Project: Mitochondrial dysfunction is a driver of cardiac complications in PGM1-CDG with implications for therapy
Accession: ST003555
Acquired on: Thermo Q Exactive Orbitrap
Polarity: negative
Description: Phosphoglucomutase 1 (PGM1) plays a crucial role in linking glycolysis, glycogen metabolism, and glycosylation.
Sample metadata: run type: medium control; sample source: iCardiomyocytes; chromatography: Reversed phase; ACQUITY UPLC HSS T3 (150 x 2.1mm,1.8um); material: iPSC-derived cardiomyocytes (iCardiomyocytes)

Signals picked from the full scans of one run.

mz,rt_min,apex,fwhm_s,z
483.308,23.18,4.2e5,17,-
298.165,23.20,1.7e6,18,-
286.129,23.20,4.8e5,34,-
413.338,23.20,3.9e5,22,-
353.280,23.21,8.9e6,20,-
238.145,23.21,3.7e6,21,1
226.138,23.22,2.0e6,4,-
209.106,23.22,9.7e5,18,-
299.169,23.23,3.6e5,11,-
353.048,23.24,5.7e6,10,1
201.113,23.24,2.6e6,15,1
142.124,23.24,2.3e6,20,-
354.064,23.24,7.5e5,7,-
220.134,23.24,6.6e5,18,-
326.069,23.24,4.0e5,13,-
439.281,23.25,5.8e6,9,1
354.283,23.25,2.0e6,16,1
469.292,23.25,1.8e6,15,1
580.434,23.25,9.8e5,11,1
461.263,23.25,8.0e5,11,1
560.244,23.25,7.0e5,6,1
497.323,23.25,6.8e5,14,-
471.308,23.25,4.3e5,18,-
436.219,23.26,3.7e6,16,-
566.454,23.26,2.5e6,10,1
227.142,23.26,2.3e6,8,1
328.248,23.26,9.3e5,18,1
465.297,23.26,8.7e5,10,1
386.254,23.26,6.6e5,14,-
388.270,23.26,5.0e5,15,-
248.165,23.26,4.3e5,23,-
225.100,23.26,4.3e5,10,-
385.270,23.27,2.4e6,14,1
456.316,23.27,5.7e5,16,-
582.226,23.27,5.6e5,8,-
97.030,23.27,4.1e5,17,-
475.279,23.28,2.5e6,12,-
513.319,23.28,7.4e5,15,-
262.121,23.29,3.8e5,13,-
308.147,23.30,7.6e6,16,1
226.152,23.30,2.6e6,3,1
226.153,23.30,1.2e6,9,-
322.132,23.30,1.0e6,14,-
481.328,23.30,4.3e5,13,-
270.243,23.31,6.2e6,17,-
226.139,23.31,3.2e6,10,-
226.155,23.31,5.0e5,13,-
401.265,23.31,4.3e5,15,-
555.329,23.31,3.8e5,10,-
439.318,23.32,8.3e5,17,-
244.119,23.32,7.6e5,20,-
476.282,23.32,6.5e5,11,-
271.138,23.32,4.2e5,11,-
282.134,23.33,1.1e6,13,-
481.292,23.33,2.0e6,13,1
271.247,23.33,1.0e6,16,-
390.150,23.33,6.8e5,18,-
299.205,23.33,3.9e5,35,-
525.355,23.34,2.4e6,14,1
227.142,23.34,1.5e6,8,-
507.344,23.34,5.7e5,14,-
226.132,23.34,5.2e5,9,-
226.159,23.34,3.8e5,6,-
192.139,23.36,9.7e5,39,-
437.223,23.36,6.6e5,15,-
180.103,23.37,7.4e5,17,-
528.329,23.37,6.6e5,15,-
300.145,23.37,6.3e5,54,-
224.093,23.37,4.7e5,14,-
527.407,23.39,5.4e5,14,-
271.155,23.40,2.1e6,16,-
313.213,23.40,1.9e6,17,1
210.114,23.40,6.9e5,67,-
468.344,23.40,5.6e5,13,-
164.084,23.40,4.6e5,17,-
314.197,23.41,1.3e6,17,-
438.286,23.41,6.3e5,13,-
302.261,23.41,3.8e5,18,-
281.187,23.42,7.0e5,18,-
450.297,23.44,6.9e5,12,-
297.181,23.44,4.1e5,16,-
338.269,23.45,5.2e5,17,-
223.145,23.47,5.6e6,17,1
301.213,23.51,1.8e6,21,1
509.360,23.51,7.6e5,20,1
379.296,23.52,2.0e6,13,1
241.192,23.53,9.8e5,18,-
282.207,23.54,4.0e6,17,-
130.944,23.55,1.4e7,4,-
99.009,23.57,4.1e5,5,-
139.077,23.57,6.1e6,20,1
283.210,23.57,6.8e5,16,-
221.130,23.60,5.7e5,16,-
185.118,23.60,4.6e5,34,-
253.156,23.61,2.6e6,25,1
85.030,23.61,1.2e6,21,-
355.259,23.61,9.0e5,17,1
230.140,23.61,7.4e5,17,-
196.098,23.62,2.8e6,14,1
127.113,23.62,1.4e6,14,-
314.160,23.62,1.2e6,54,1
264.197,23.62,7.6e5,16,-
199.098,23.62,6.5e5,16,-
342.228,23.63,3.0e6,21,1
252.160,23.63,1.3e6,58,-
495.344,23.63,3.8e5,21,-
210.150,23.66,9.1e6,18,-
206.119,23.66,1.5e6,19,-
383.254,23.67,5.7e5,14,-
359.254,23.67,4.5e5,41,-
344.262,23.68,1.6e6,23,-
329.244,23.68,7.1e5,23,-
168.139,23.69,5.3e5,28,-
222.114,23.69,4.2e5,53,-
283.239,23.70,1.3e6,21,1
510.392,23.70,8.3e5,15,1
319.215,23.70,5.2e5,20,-
343.259,23.71,8.4e6,24,-
329.207,23.71,7.5e5,17,-
509.324,23.71,3.7e5,19,-
296.186,23.72,2.2e6,27,1
295.202,23.73,1.2e6,18,-
226.139,23.73,6.6e5,18,-
226.140,23.73,4.6e5,12,-
411.322,23.74,2.1e6,15,1
316.212,23.74,5.1e5,48,-
218.140,23.75,6.3e6,82,-
115.920,23.75,9.9e5,4,-
264.137,23.75,5.6e5,13,-
208.154,23.75,4.3e5,25,-
455.312,23.76,2.0e6,15,1
354.283,23.76,8.1e5,17,-
200.166,23.76,6.6e5,18,-
507.344,23.76,4.4e5,12,-
226.151,23.77,4.8e5,7,-
273.182,23.77,3.8e5,15,-
212.165,23.78,9.5e6,20,1
207.150,23.78,3.2e6,30,-
224.166,23.79,1.5e6,41,1
197.118,23.81,6.3e5,43,-
281.223,23.81,4.3e5,25,-
340.212,23.81,5.5e6,18,1
215.148,23.81,4.9e5,25,-
279.207,23.81,4.7e5,21,-
239.140,23.82,4.1e5,14,-
99.009,23.82,4.0e5,69,-
220.098,23.83,5.4e5,12,-
226.151,23.84,4.2e5,6,-
270.134,23.85,8.6e6,12,1
529.423,23.87,3.6e5,12,-
355.223,23.89,5.1e5,14,-
213.113,23.90,1.1e7,12,1
199.134,23.90,9.3e5,25,-
541.423,23.90,5.1e5,9,-
226.151,23.90,4.6e5,3,-
169.123,23.91,1.5e6,12,-
382.257,23.91,4.7e5,14,-
287.197,23.92,6.8e5,52,-
222.150,23.93,3.0e6,21,1
510.329,23.93,5.8e5,13,-
276.137,23.93,4.1e5,12,-
123.082,23.94,1.5e6,13,-
467.313,23.94,1.2e6,10,-
370.259,23.94,8.6e5,15,1
185.043,23.94,3.9e5,61,-
236.129,23.94,3.7e5,62,-
300.181,23.95,1.4e7,14,1
240.160,23.95,1.4e7,15,1
215.129,23.95,3.3e6,13,1
182.119,23.95,1.0e6,18,-
243.171,23.95,6.5e5,35,-
302.261,23.95,4.0e5,16,-
286.166,23.98,1.8e6,24,-
184.134,23.98,4.1e5,49,-
282.171,23.99,2.6e6,34,-
370.186,23.99,8.6e5,16,-
224.093,23.99,7.7e5,12,-
113.022,23.99,5.3e5,56,-
471.308,24.00,7.5e5,16,1
242.146,24.01,1.2e6,9,-
242.176,24.02,8.8e6,16,1
129.092,24.02,1.6e6,39,-
114.092,24.02,1.1e6,26,-
357.238,24.02,6.3e5,22,-
485.323,24.03,8.8e5,12,1
243.137,24.03,8.4e5,14,-
272.150,24.03,6.4e5,21,-
582.449,24.03,4.4e5,13,1
483.308,24.04,2.1e6,10,1
223.083,24.04,4.7e5,52,-
170.155,24.05,7.8e6,14,1
485.287,24.05,4.4e6,10,1
452.214,24.05,2.4e6,14,-
342.064,24.05,2.1e6,14,1
507.269,24.05,5.3e5,10,-
324.142,24.05,3.7e6,13,-
198.150,24.05,1.2e6,18,-
169.017,24.05,6.9e5,61,-
283.174,24.05,4.1e5,31,-
250.181,24.06,6.5e5,17,-
244.144,24.07,1.4e6,15,-
242.134,24.07,9.7e5,6,-
242.133,24.08,1.3e6,13,-
325.145,24.08,5.6e5,13,-
315.228,24.09,4.0e5,18,-
253.192,24.10,3.3e6,13,1
208.098,24.10,8.0e5,18,-
208.134,24.11,3.0e6,16,1
443.385,24.11,4.3e5,11,-
494.334,24.12,7.7e5,9,-
242.149,24.12,4.9e5,14,-
225.113,24.12,4.5e5,23,-
251.132,24.13,1.2e6,12,-
351.165,24.13,3.7e5,11,-
366.262,24.14,1.3e6,11,-
271.085,24.14,1.1e6,48,-
223.095,24.14,1.1e6,11,-
241.156,24.14,7.7e5,17,-
98.061,24.14,4.6e5,24,-
294.170,24.15,4.1e6,11,-
274.202,24.15,3.6e6,13,1
223.145,24.15,3.2e6,10,1
242.146,24.15,1.0e6,9,-
453.217,24.15,4.0e5,13,-
209.067,24.16,2.7e6,47,-
283.103,24.16,1.3e6,129,-
286.266,24.16,6.3e5,11,-
513.355,24.16,5.2e5,9,-
526.166,24.16,3.7e5,10,-
328.212,24.17,2.7e6,11,1
268.191,24.18,2.3e6,13,1
330.228,24.18,2.1e6,10,1
337.285,24.18,1.1e6,50,1
295.174,24.18,7.0e5,11,-
142.124,24.20,2.1e6,16,-
255.072,24.20,7.0e5,51,-
354.191,24.20,4.8e5,15,-
385.306,24.21,2.8e6,11,1
270.207,24.21,1.3e6,11,-
397.307,24.21,6.8e5,45,-
73.030,24.22,1.4e7,3,-
270.087,24.22,1.6e6,54,-
298.202,24.23,6.1e6,10,1
302.197,24.26,2.2e6,9,1
552.438,24.26,4.8e5,11,-
227.142,24.28,3.3e6,3,-
455.312,24.28,2.3e6,21,-
182.155,24.28,1.7e6,3,-
495.344,24.28,1.2e6,26,1
441.333,24.28,7.1e5,10,1
498.363,24.28,4.9e5,12,-
326.160,24.28,3.6e5,25,-
74.033,24.28,2.6e6,3,-
491.274,24.28,8.9e5,10,1
439.281,24.28,6.7e5,24,1
418.263,24.28,6.1e5,9,-
511.412,24.28,4.6e5,9,-
527.407,24.28,3.9e5,13,-
100.934,24.29,8.8e6,83,-
211.153,24.29,8.1e6,4,-
270.171,24.29,4.2e6,27,1
469.328,24.29,2.2e6,12,1
126.129,24.29,1.9e6,3,-
322.132,24.29,1.6e6,23,-
297.181,24.29,1.4e6,17,1
524.371,24.29,6.0e5,22,-
513.318,24.29,3.8e5,13,-
450.297,24.29,3.7e5,20,-
497.359,24.30,1.6e6,12,-
453.278,24.30,9.4e5,3,-
147.030,24.30,6.3e5,47,-
346.103,24.30,3.7e5,13,-
469.292,24.31,4.9e6,13,1
132.923,24.31,4.6e6,252,-
226.180,24.31,1.1e6,11,-
226.234,24.31,9.6e5,10,-
225.684,24.31,6.9e5,5,-
226.126,24.31,6.8e5,11,-
456.316,24.31,6.5e5,14,-
386.254,24.31,6.2e5,38,-
726.418,24.31,5.9e5,11,-
654.506,24.31,4.3e5,11,-
226.118,24.31,4.2e5,10,-
310.238,24.31,4.1e5,13,-
406.208,24.31,4.1e5,19,-
155.033,24.31,4.0e5,32,-
441.297,24.31,3.9e5,30,-
586.335,24.31,3.8e5,7,-
245.139,24.31,3.7e5,27,-
116.929,24.32,1.2e7,63,-
228.151,24.32,1.0e7,15,-
100.934,24.32,9.3e6,3,-
128.108,24.32,6.4e6,8,-
126.129,24.32,2.9e6,14,1
226.157,24.32,1.3e6,8,-
521.323,24.32,9.3e5,14,-
493.328,24.32,8.5e5,23,-
358.095,24.32,5.1e5,7,-
508.339,24.32,4.9e5,7,-
429.260,24.32,4.8e5,18,-
509.323,24.32,4.7e5,17,1
402.106,24.32,4.3e5,14,-
227.142,24.33,5.3e6,9,-
324.121,24.33,1.1e6,17,-
380.077,24.33,8.0e5,9,-
227.155,24.33,7.0e5,5,-
225.157,24.33,5.7e5,6,-
470.323,24.33,3.6e5,29,-
182.155,24.34,3.3e6,14,-
437.222,24.34,2.4e6,4,-
326.069,24.34,2.3e6,13,1
284.150,24.34,1.2e6,16,-
566.454,24.34,9.7e5,27,-
77.674,24.34,5.1e5,12,-
628.283,24.34,4.3e5,10,-
540.365,24.34,4.0e5,26,-
385.270,24.35,1.7e6,30,1
262.121,24.35,1.1e6,19,1
973.540,24.35,8.2e5,14,1
284.103,24.35,5.5e5,10,-
170.122,24.35,4.4e5,10,-
724.412,24.36,4.6e6,15,1
510.392,24.36,9.9e5,18,1
542.353,24.36,4.4e5,10,-
580.433,24.36,4.1e5,25,-
467.313,24.37,2.3e6,21,1
226.608,24.37,6.5e5,2,-
100.934,24.38,8.6e6,4,-
210.143,24.38,1.9e6,13,-
229.152,24.38,1.0e6,15,-
210.142,24.38,7.8e5,20,-
129.111,24.38,5.3e5,15,-
227.154,24.39,8.7e5,10,-
557.283,24.39,6.7e5,23,-
481.292,24.39,5.2e5,17,-
522.391,24.39,4.7e5,22,-
240.160,24.40,9.8e6,11,-
226.137,24.40,3.5e6,14,1
226.134,24.40,1.3e6,10,-
226.181,24.40,1.2e6,9,-
226.111,24.40,1.0e6,9,-
541.350,24.40,9.0e5,23,-
450.235,24.40,7.3e5,23,-
246.126,24.40,6.8e5,18,-
401.265,24.40,5.3e5,35,-
183.158,24.40,4.8e5,18,-
258.171,24.41,1.8e6,13,-
226.158,24.41,7.8e5,15,-
225.684,24.41,6.7e5,4,-
226.128,24.41,6.7e5,13,-
226.608,24.41,6.4e5,3,-
336.142,24.41,6.0e5,22,-
170.114,24.41,3.7e5,9,-
225.157,24.42,5.6e5,11,-
100.934,24.43,8.4e6,2,-
171.122,24.43,6.3e6,6,-
128.108,24.43,6.2e6,6,-
226.055,24.43,1.5e6,7,-
427.281,24.43,4.1e5,11,-
226.153,24.44,2.3e6,6,-
211.147,24.44,1.5e6,18,-
226.109,24.44,1.3e6,14,-
124.040,24.44,7.1e5,5,-
120.038,24.44,3.8e5,8,-
226.151,24.45,5.4e6,7,-
258.134,24.45,5.2e6,13,1
227.142,24.45,4.3e6,9,-
439.308,24.45,1.1e6,14,-
226.130,24.45,8.0e5,14,-
526.386,24.45,3.7e5,18,-
212.157,24.46,3.2e6,19,-
226.160,24.46,7.1e5,13,-
439.317,24.46,6.7e5,25,-
301.176,24.47,4.7e5,18,-
201.132,24.47,4.1e5,14,-
226.236,24.47,9.1e5,11,-
590.381,24.47,4.9e5,9,-
555.329,24.47,4.1e5,18,-
226.165,24.47,3.9e5,15,-
336.147,24.48,5.6e5,20,-
210.155,24.49,2.8e6,18,1
468.308,24.49,6.0e5,12,-
98.939,24.49,5.5e5,73,-
243.123,24.49,4.4e5,13,-
210.181,24.49,4.3e5,18,-
152.072,24.49,4.2e5,58,-
390.150,24.51,1.2e6,39,-
294.132,24.51,9.7e5,38,-
117.929,24.52,1.3e6,61,-
226.162,24.52,5.4e5,6,-
145.051,24.52,3.8e5,29,-
200.129,24.53,3.8e6,14,-
145.014,24.53,1.2e6,94,-
124.040,24.53,7.6e5,17,-
351.264,24.53,5.5e5,15,-
292.152,24.55,8.6e5,18,-
210.161,24.55,4.2e5,9,-
437.223,24.56,7.8e5,7,-
252.124,24.56,5.7e5,15,-
511.412,24.57,4.1e5,14,-
